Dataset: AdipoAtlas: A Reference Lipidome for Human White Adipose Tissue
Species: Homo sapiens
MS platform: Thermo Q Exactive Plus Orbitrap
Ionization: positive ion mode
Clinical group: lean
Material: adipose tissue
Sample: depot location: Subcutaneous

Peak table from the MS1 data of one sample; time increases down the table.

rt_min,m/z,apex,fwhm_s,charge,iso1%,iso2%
19.68,141.000,6.6e6,3,-,-,-
19.69,102.128,9.7e7,3,-,-,-
19.70,144.982,6.5e6,13,-,-,-
19.71,214.085,2.1e6,10,-,-,-
19.72,100.076,3.9e6,2,-,-,-
19.73,215.089,2.2e6,6,-,-,-
19.74,102.128,9.8e7,4,-,-,-
19.74,885.773,3.2e6,31,1,35,10
19.75,141.000,6.2e6,2,-,-,-
19.76,102.128,9.9e7,2,-,-,-
19.76,103.956,1.9e6,38,-,-,-
19.77,158.027,2.2e7,4,-,-,-
19.77,884.770,4.7e6,32,-,-,-
19.77,214.084,2.0e6,11,-,-,-
19.81,100.076,4.2e6,7,-,-,-
19.81,215.089,2.0e6,2,-,-,-
19.82,102.128,9.8e7,5,-,-,-
19.83,820.698,2.1e6,6,-,-,-
19.84,102.128,9.9e7,2,-,-,-
19.87,158.027,2.2e7,6,-,-,-
19.87,782.723,7.1e6,15,-,-,-
19.87,215.089,2.2e6,3,-,-,-
19.88,146.980,3.1e6,23,-,-,-
19.88,874.787,2.9e6,19,-,-,-
19.90,102.128,9.4e7,2,-,-,-
19.90,783.726,3.5e6,15,1,29,-
19.92,215.089,2.1e6,4,-,-,-
19.95,851.709,2.8e7,22,1,57,18
19.98,867.683,9.6e6,22,1,60,20
19.98,847.715,2.2e6,17,-,-,-
19.99,158.027,2.1e7,7,1,8,-
19.99,100.076,4.3e6,15,-,-,-
20.01,141.000,6.6e6,2,-,-,-
20.01,214.095,1.9e6,12,-,-,-
20.05,102.128,8.8e7,6,-,-,-
20.06,102.128,8.4e7,3,-,-,-
20.11,102.128,8.6e7,3,-,-,-
20.11,215.089,2.4e6,9,-,-,-
20.12,158.027,2.2e7,4,-,-,-
20.16,214.084,2.0e6,20,-,-,-
